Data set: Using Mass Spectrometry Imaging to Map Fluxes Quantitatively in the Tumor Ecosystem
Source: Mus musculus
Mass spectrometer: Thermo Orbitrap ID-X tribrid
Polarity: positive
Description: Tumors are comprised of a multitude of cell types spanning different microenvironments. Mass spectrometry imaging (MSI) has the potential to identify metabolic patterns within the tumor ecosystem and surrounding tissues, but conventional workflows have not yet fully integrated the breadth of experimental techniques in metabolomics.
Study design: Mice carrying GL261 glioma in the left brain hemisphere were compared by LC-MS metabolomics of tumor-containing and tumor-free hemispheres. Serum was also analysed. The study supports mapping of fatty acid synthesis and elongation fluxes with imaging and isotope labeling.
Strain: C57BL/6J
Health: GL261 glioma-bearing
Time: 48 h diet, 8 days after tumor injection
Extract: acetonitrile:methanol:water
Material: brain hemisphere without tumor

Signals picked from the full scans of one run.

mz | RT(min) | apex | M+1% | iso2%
110.060 | 9.83 | 3.5e3 | - | -
322.077 | 9.86 | 4.0e4 | 13 | -
130.086 | 9.86 | 9.0e3 | - | -
344.059 | 9.86 | 8.2e3 | - | -
304.066 | 9.86 | 6.4e3 | - | -
88.076 | 9.86 | 5.6e3 | - | -
118.065 | 9.86 | 4.5e3 | - | -
99.055 | 9.86 | 4.3e3 | - | -
105.954 | 9.86 | 3.7e3 | - | -
196.133 | 9.86 | 2.8e3 | - | -
107.060 | 9.86 | 2.3e3 | - | -
129.066 | 9.86 | 2.2e3 | - | -
411.918 | 9.90 | 1.8e4 | - | -
105.045 | 9.90 | 1.6e4 | - | -
123.964 | 9.90 | 1.4e4 | - | -
114.091 | 9.90 | 8.9e3 | - | -
110.071 | 9.90 | 8.5e3 | - | -
188.070 | 9.90 | 6.2e3 | - | -
203.139 | 9.90 | 4.4e3 | - | -
202.924 | 9.90 | 3.3e3 | - | -
106.052 | 9.90 | 3.2e3 | - | -
204.089 | 9.90 | 2.9e3 | - | -
163.075 | 9.90 | 2.0e3 | - | -
138.091 | 9.93 | 2.2e4 | - | -
190.107 | 9.93 | 8.3e3 | - | -
84.081 | 9.93 | 6.2e3 | - | -
103.075 | 9.93 | 5.8e3 | - | -
213.073 | 9.93 | 3.5e3 | - | -
114.055 | 9.93 | 2.8e3 | - | -
167.154 | 9.93 | 2.6e3 | - | -
113.107 | 9.96 | 6.6e3 | - | -
237.938 | 9.96 | 4.6e3 | - | -
590.801 | 9.96 | 3.0e3 | - | -
178.975 | 9.99 | 1.4e4 | - | -
116.143 | 9.99 | 5.8e3 | - | -
116.071 | 9.99 | 5.6e3 | - | -
123.080 | 9.99 | 5.2e3 | - | -
151.061 | 9.99 | 4.2e3 | - | -
91.054 | 9.99 | 3.6e3 | - | -
193.143 | 9.99 | 2.4e3 | - | -
395.891 | 9.99 | 2.4e3 | - | -
190.067 | 9.99 | 2.4e3 | - | -
142.086 | 9.99 | 2.1e3 | - | -
139.123 | 10.03 | 7.5e3 | - | -
154.086 | 10.03 | 2.8e3 | - | -
427.378 | 10.03 | 2.6e3 | - | -
416.865 | 10.03 | 2.3e3 | - | -
254.944 | 10.03 | 2.0e3 | - | -
130.159 | 10.06 | 1.3e4 | - | -
115.087 | 10.06 | 8.8e3 | - | -
100.076 | 10.06 | 7.2e3 | - | -
93.045 | 10.06 | 6.9e3 | - | -
111.055 | 10.06 | 4.5e3 | - | -
113.071 | 10.06 | 4.0e3 | - | -
161.165 | 10.06 | 3.8e3 | - | -
551.885 | 10.06 | 2.7e3 | - | -
80.049 | 10.09 | 1.4e4 | - | -
123.964 | 10.09 | 1.3e4 | - | -
121.086 | 10.09 | 1.1e4 | - | -
114.091 | 10.09 | 8.1e3 | - | -
93.040 | 10.09 | 8.0e3 | - | -
131.118 | 10.09 | 7.6e3 | - | -
99.055 | 10.09 | 4.3e3 | - | -
126.055 | 10.09 | 4.2e3 | - | -
166.086 | 10.09 | 3.4e3 | - | -
156.077 | 10.12 | 1.2e4 | - | -
132.102 | 10.12 | 6.7e3 | - | -
89.060 | 10.12 | 5.6e3 | - | -
199.180 | 10.12 | 4.8e3 | - | -
141.051 | 10.12 | 4.3e3 | - | -
588.838 | 10.12 | 3.0e3 | - | -
127.050 | 10.12 | 2.4e3 | - | -
158.154 | 10.16 | 8.3e3 | - | -
83.060 | 10.16 | 8.3e3 | - | -
87.044 | 10.16 | 8.0e3 | - | -
494.851 | 10.16 | 5.2e3 | - | -
157.028 | 10.16 | 4.7e3 | - | -
109.076 | 10.16 | 3.3e3 | - | -
629.838 | 10.16 | 3.0e3 | - | -
552.885 | 10.16 | 2.3e3 | - | -
794.755 | 10.16 | 2.2e3 | - | -
169.086 | 10.16 | 2.1e3 | - | -
114.066 | 10.19 | 4.0e4 | - | -
86.060 | 10.19 | 1.6e4 | - | -
177.975 | 10.19 | 1.3e4 | - | -
112.051 | 10.19 | 8.5e3 | - | -
100.112 | 10.19 | 8.3e3 | - | -
103.956 | 10.19 | 5.4e3 | - | -
88.076 | 10.19 | 4.9e3 | - | -
102.055 | 10.19 | 4.3e3 | - | -
96.044 | 10.19 | 3.5e3 | - | -
106.052 | 10.19 | 3.4e3 | - | -
155.070 | 10.19 | 2.7e3 | - | -
214.099 | 10.19 | 2.1e3 | - | -
110.071 | 10.22 | 6.2e3 | - | -
103.075 | 10.22 | 5.6e3 | - | -
90.055 | 10.22 | 3.5e3 | - | -
104.037 | 10.26 | 1.3e4 | - | -
87.044 | 10.26 | 8.1e3 | - | -
72.081 | 10.26 | 4.8e3 | - | -
162.008 | 10.26 | 3.1e3 | - | -
124.039 | 10.26 | 3.1e3 | - | -
432.847 | 10.26 | 2.5e3 | - | -
217.998 | 10.26 | 2.4e3 | - | -
552.831 | 10.26 | 2.1e3 | - | -
352.928 | 10.29 | 4.4e4 | - | -
79.041 | 10.29 | 2.0e4 | - | -
81.044 | 10.29 | 1.8e4 | - | -
236.934 | 10.29 | 8.9e3 | - | -
394.883 | 10.29 | 3.6e3 | - | -
152.092 | 10.29 | 3.3e3 | - | -
105.055 | 10.29 | 3.1e3 | - | -
258.978 | 10.29 | 3.0e3 | - | -
239.135 | 10.29 | 2.8e3 | - | -
575.828 | 10.29 | 2.2e3 | - | -
177.975 | 10.32 | 9.8e3 | - | -
161.165 | 10.32 | 9.2e3 | - | -
158.154 | 10.32 | 8.2e3 | - | -
214.927 | 10.32 | 6.6e3 | - | -
124.087 | 10.32 | 2.3e3 | - | -
618.790 | 10.32 | 2.3e3 | - | -
112.051 | 10.35 | 8.6e3 | - | -
93.040 | 10.35 | 8.0e3 | - | -
188.070 | 10.35 | 4.8e3 | - | -
170.118 | 10.35 | 4.7e3 | - | -
147.984 | 10.35 | 4.0e3 | - | -
100.112 | 10.39 | 3.7e4 | 8 | -
178.975 | 10.39 | 1.2e4 | - | -
139.123 | 10.39 | 8.0e3 | - | -
113.107 | 10.39 | 7.1e3 | - | -
116.143 | 10.39 | 4.8e3 | - | -
88.076 | 10.39 | 4.7e3 | - | -
97.991 | 10.39 | 4.5e3 | - | -
109.076 | 10.39 | 3.7e3 | - | -
133.063 | 10.39 | 2.5e3 | - | -
246.181 | 10.42 | 2.5e4 | 12 | -
471.885 | 10.42 | 3.9e3 | - | -
86.096 | 10.42 | 3.9e3 | - | -
152.092 | 10.42 | 3.7e3 | - | -
729.811 | 10.42 | 3.2e3 | - | -
84.044 | 10.45 | 4.0e3 | - | -
113.034 | 10.45 | 2.4e3 | - | -
246.177 | 10.45 | 2.2e3 | - | -
137.071 | 10.48 | 9.1e3 | - | -
123.080 | 10.48 | 5.2e3 | - | -
152.071 | 10.48 | 4.3e3 | - | -
105.954 | 10.48 | 3.2e3 | - | -
69.033 | 10.48 | 2.6e3 | - | -
100.039 | 10.48 | 2.0e3 | - | -
352.928 | 10.52 | 5.0e4 | - | -
212.092 | 10.52 | 4.7e4 | - | -
74.096 | 10.52 | 3.1e4 | - | -
528.886 | 10.52 | 4.1e3 | - | -
130.086 | 10.52 | 3.9e3 | - | -
115.123 | 10.52 | 2.8e3 | - | -
236.149 | 10.52 | 2.1e3 | - | -
161.128 | 10.55 | 9.9e3 | - | -
87.044 | 10.55 | 9.1e3 | - | -
199.987 | 10.55 | 4.2e3 | - | -
255.097 | 10.55 | 4.1e3 | - | -
97.991 | 10.55 | 3.5e3 | - | -
120.081 | 10.55 | 2.9e3 | - | -
130.159 | 10.58 | 1.5e4 | - | -
132.077 | 10.58 | 1.1e4 | - | -
104.107 | 10.58 | 9.2e3 | - | -
83.060 | 10.58 | 7.1e3 | - | -
144.102 | 10.58 | 5.8e3 | - | -
163.133 | 10.58 | 5.0e3 | - | -
173.081 | 10.58 | 3.5e3 | - | -
147.076 | 10.58 | 3.4e3 | - | -
147.984 | 10.58 | 2.7e3 | - | -
123.055 | 10.61 | 4.3e4 | - | -
100.111 | 10.61 | 1.1e4 | - | -
139.123 | 10.61 | 9.5e3 | - | -
130.050 | 10.61 | 6.8e3 | - | -
111.092 | 10.61 | 6.8e3 | - | -
131.118 | 10.61 | 6.6e3 | - | -
89.060 | 10.61 | 6.2e3 | - | -
157.028 | 10.61 | 5.2e3 | - | -
86.096 | 10.61 | 4.6e3 | - | -
141.051 | 10.61 | 4.5e3 | - | -
116.107 | 10.61 | 4.0e3 | - | -
125.071 | 10.61 | 3.8e3 | - | -
128.082 | 10.61 | 3.5e3 | - | -
97.076 | 10.61 | 3.5e3 | - | -
126.066 | 10.61 | 3.4e3 | - | -
114.055 | 10.61 | 3.1e3 | - | -
164.067 | 10.61 | 3.0e3 | - | -
160.097 | 10.61 | 2.5e3 | - | -
101.071 | 10.61 | 2.0e3 | - | -
137.071 | 10.65 | 3.7e4 | 6 | -
127.073 | 10.65 | 3.3e4 | - | -
80.049 | 10.65 | 1.4e4 | - | -
112.051 | 10.65 | 1.2e4 | - | -
103.956 | 10.65 | 7.4e3 | - | -
103.075 | 10.65 | 6.4e3 | - | -
145.986 | 10.65 | 6.4e3 | - | -
95.060 | 10.65 | 6.2e3 | - | -
88.076 | 10.65 | 5.9e3 | - | -
390.891 | 10.65 | 3.3e3 | - | -
375.920 | 10.65 | 2.3e3 | - | -
149.060 | 10.65 | 2.3e3 | - | -
123.964 | 10.68 | 1.4e4 | - | -
113.107 | 10.68 | 6.7e3 | - | -
116.070 | 10.68 | 5.1e3 | - | -
83.086 | 10.68 | 4.3e3 | - | -
84.044 | 10.68 | 3.6e3 | - | -
134.012 | 10.68 | 3.1e3 | - | -
74.060 | 10.68 | 2.6e3 | - | -
214.144 | 10.68 | 2.1e3 | - | -
269.107 | 10.68 | 2.0e3 | - | -
158.154 | 10.71 | 7.7e3 | - | -
84.081 | 10.71 | 2.7e3 | - | -
105.070 | 10.74 | 2.7e3 | - | -
124.059 | 10.74 | 2.6e3 | - | -
130.159 | 10.78 | 1.5e4 | - | -
191.091 | 10.78 | 5.0e3 | - | -
91.054 | 10.78 | 3.8e3 | - | -
113.071 | 10.78 | 3.7e3 | - | -
199.956 | 10.78 | 2.1e3 | - | -
81.045 | 10.81 | 4.8e4 | - | -
574.827 | 10.81 | 2.5e4 | - | -
145.134 | 10.81 | 1.2e4 | - | -
454.858 | 10.81 | 1.1e4 | - | -
114.091 | 10.81 | 8.4e3 | - | -
314.915 | 10.81 | 6.7e3 | - | -
456.854 | 10.81 | 2.9e3 | - | -
106.052 | 10.81 | 2.9e3 | - | -
200.128 | 10.81 | 2.5e3 | - | -
614.806 | 10.81 | 2.2e3 | - | -
212.092 | 10.84 | 4.2e4 | - | -
236.934 | 10.84 | 7.5e3 | - | -
123.100 | 10.84 | 6.2e3 | - | -
317.015 | 10.84 | 3.2e3 | - | -
530.903 | 10.84 | 2.6e3 | - | -
244.191 | 10.84 | 2.5e3 | - | -
97.991 | 10.87 | 4.1e3 | - | -
204.089 | 10.87 | 2.6e3 | - | -
400.244 | 10.87 | 2.3e3 | - | -
111.080 | 10.87 | 2.1e3 | - | -
436.847 | 10.87 | 2.0e3 | - | -
178.975 | 10.91 | 1.2e4 | - | -
147.112 | 10.91 | 6.6e3 | - | -
83.060 | 10.91 | 6.0e3 | - | -
110.071 | 10.91 | 5.6e3 | - | -
199.180 | 10.91 | 5.4e3 | - | -
86.096 | 10.91 | 5.1e3 | - | -
93.045 | 10.91 | 4.9e3 | - | -
118.065 | 10.91 | 4.7e3 | - | -
111.055 | 10.91 | 4.7e3 | - | -
170.118 | 10.91 | 4.3e3 | - | -
141.051 | 10.91 | 4.2e3 | - | -
125.107 | 10.91 | 2.9e3 | - | -
198.149 | 10.91 | 2.5e3 | - | -
551.884 | 10.91 | 2.3e3 | - | -
156.077 | 10.94 | 5.8e3 | - | -
130.086 | 10.94 | 5.4e3 | - | -
152.071 | 10.94 | 5.0e3 | - | -
72.081 | 10.94 | 4.5e3 | - | -
90.055 | 10.94 | 2.9e3 | - | -
124.076 | 10.94 | 2.7e3 | - | -
113.035 | 10.94 | 2.5e3 | - | -
122.095 | 11.00 | 1.8e4 | - | -
416.864 | 11.00 | 2.7e3 | - | -
130.109 | 11.04 | 5.4e3 | - | -
103.075 | 11.04 | 5.0e3 | - | -
95.060 | 11.04 | 4.8e3 | - | -
499.041 | 11.04 | 4.1e3 | - | -
118.065 | 11.04 | 4.0e3 | - | -
138.066 | 11.04 | 3.3e3 | - | -
147.113 | 11.07 | 3.2e4 | - | -
80.049 | 11.07 | 1.4e4 | - | -
130.086 | 11.07 | 1.4e4 | - | -
104.037 | 11.07 | 8.7e3 | - | -
100.076 | 11.07 | 6.9e3 | - | -
88.076 | 11.07 | 6.3e3 | - | -
84.081 | 11.07 | 6.3e3 | - | -
72.081 | 11.07 | 5.7e3 | - | -
145.985 | 11.07 | 5.6e3 | - | -
148.060 | 11.07 | 3.7e3 | - | -
199.987 | 11.07 | 3.4e3 | - | -
202.924 | 11.07 | 2.9e3 | - | -
125.107 | 11.07 | 2.8e3 | - | -
99.066 | 11.07 | 2.3e3 | - | -
212.092 | 11.10 | 3.2e4 | - | -
152.071 | 11.10 | 4.4e3 | - | -
151.087 | 11.10 | 2.7e3 | - | -
592.825 | 11.10 | 2.4e3 | - | -
112.087 | 11.10 | 2.1e3 | - | -
145.134 | 11.13 | 1.4e4 | - | -
115.087 | 11.13 | 1.2e4 | - | -
137.060 | 11.13 | 2.3e3 | - | -
81.045 | 11.17 | 4.9e4 | - | -
127.073 | 11.17 | 3.7e4 | - | -
90.091 | 11.17 | 2.4e4 | - | -
202.180 | 11.17 | 2.2e4 | - | -
132.077 | 11.17 | 1.8e4 | - | -
202.228 | 11.17 | 1.5e4 | - | -
112.051 | 11.17 | 1.2e4 | - | -
130.109 | 11.17 | 1.1e4 | - | -
114.091 | 11.17 | 8.9e3 | - | -
188.070 | 11.17 | 6.7e3 | - | -
72.081 | 11.17 | 6.5e3 | - | -
99.055 | 11.17 | 5.4e3 | - | -
130.050 | 11.17 | 5.2e3 | - | -
111.055 | 11.17 | 4.5e3 | - | -
123.040 | 11.17 | 4.4e3 | - | -
116.143 | 11.17 | 4.1e3 | - | -
171.149 | 11.17 | 4.0e3 | - | -
163.133 | 11.17 | 3.6e3 | - | -
112.076 | 11.17 | 2.8e3 | - | -
118.123 | 11.17 | 2.5e3 | - | -
87.044 | 11.20 | 8.5e3 | - | -
83.060 | 11.20 | 7.8e3 | - | -
173.479 | 11.20 | 7.7e3 | - | -
88.076 | 11.20 | 6.1e3 | - | -
95.060 | 11.20 | 5.7e3 | - | -
213.073 | 11.20 | 4.4e3 | - | -
113.071 | 11.20 | 4.1e3 | - | -
159.113 | 11.20 | 4.0e3 | - | -
91.054 | 11.20 | 3.9e3 | - | -
84.044 | 11.20 | 3.3e3 | - | -
290.269 | 11.20 | 2.7e3 | - | -
202.177 | 11.20 | 2.4e3 | - | -
103.956 | 11.23 | 6.2e3 | - | -
151.061 | 11.23 | 4.4e3 | - | -
149.060 | 11.23 | 2.9e3 | - | -
129.102 | 11.23 | 2.8e3 | - | -
254.949 | 11.27 | 1.8e4 | - | -
80.049 | 11.27 | 1.4e4 | - | -
114.091 | 11.27 | 8.0e3 | - | -
93.045 | 11.27 | 5.1e3 | - | -
111.092 | 11.27 | 4.5e3 | - | -
86.096 | 11.27 | 4.2e3 | - | -
154.061 | 11.27 | 2.6e3 | - | -
95.085 | 11.27 | 2.1e3 | - | -
81.045 | 11.30 | 4.8e4 | - | -
104.037 | 11.30 | 1.0e4 | - | -
87.044 | 11.30 | 8.6e3 | - | -
131.118 | 11.30 | 8.2e3 | - | -
83.060 | 11.30 | 7.2e3 | - | -
103.075 | 11.30 | 6.2e3 | - | -
199.180 | 11.30 | 4.0e3 | - | -
97.076 | 11.30 | 3.7e3 | - | -
128.082 | 11.30 | 3.0e3 | - | -
629.838 | 11.30 | 3.0e3 | - | -
106.053 | 11.30 | 2.9e3 | - | -
125.107 | 11.30 | 2.8e3 | - | -
105.070 | 11.30 | 2.6e3 | - | -
103.131 | 11.30 | 2.5e3 | - | -
427.378 | 11.30 | 2.5e3 | - | -
120.066 | 11.30 | 2.0e3 | - | -
91.029 | 11.33 | 4.3e4 | - | -
416.873 | 11.33 | 3.4e4 | - | -
121.086 | 11.33 | 1.1e4 | - | -
139.123 | 11.33 | 8.5e3 | - | -
86.060 | 11.33 | 6.1e3 | - | -
89.060 | 11.33 | 5.9e3 | - | -
202.924 | 11.33 | 4.3e3 | - | -
96.044 | 11.33 | 4.2e3 | - | -
116.002 | 11.33 | 3.9e3 | - | -
105.954 | 11.33 | 3.7e3 | - | -
128.953 | 11.33 | 2.7e3 | - | -
124.059 | 11.33 | 2.3e3 | - | -
332.185 | 11.33 | 2.1e3 | - | -
175.118 | 11.36 | 5.0e4 | - | -
115.087 | 11.36 | 1.1e4 | - | -
113.107 | 11.36 | 7.4e3 | - | -
116.071 | 11.36 | 5.8e3 | - | -
141.051 | 11.36 | 4.4e3 | - | -
90.055 | 11.36 | 3.9e3 | - | -
365.207 | 11.36 | 2.4e3 | - | -
130.967 | 11.40 | 4.0e3 | - | -
86.096 | 11.40 | 4.0e3 | - | -
164.007 | 11.40 | 3.7e3 | - | -
167.154 | 11.40 | 2.4e3 | - | -
112.050 | 11.43 | 9.7e3 | - | -
111.092 | 11.43 | 5.0e3 | - | -
212.092 | 11.46 | 4.6e4 | - | -
175.117 | 11.46 | 1.3e4 | - | -
116.143 | 11.46 | 5.8e3 | - | -
199.987 | 11.46 | 3.9e3 | - | -
125.107 | 11.46 | 3.6e3 | - | -
259.975 | 11.46 | 3.5e3 | - | -
79.041 | 11.50 | 1.3e4 | - | -
236.934 | 11.50 | 7.1e3 | - | -
84.044 | 11.50 | 3.9e3 | - | -
110.071 | 11.50 | 3.5e3 | - | -
158.092 | 11.50 | 2.8e3 | - | -
588.838 | 11.50 | 2.5e3 | - | -
70.065 | 11.50 | 2.2e3 | - | -
173.478 | 11.53 | 1.1e4 | - | -
634.794 | 11.53 | 8.2e3 | - | -
100.076 | 11.53 | 7.2e3 | - | -
88.076 | 11.53 | 6.7e3 | - | -
145.985 | 11.53 | 6.7e3 | - | -
103.075 | 11.53 | 6.5e3 | - | -
157.028 | 11.53 | 6.4e3 | - | -
86.060 | 11.53 | 6.0e3 | - | -
89.060 | 11.53 | 5.6e3 | - | -
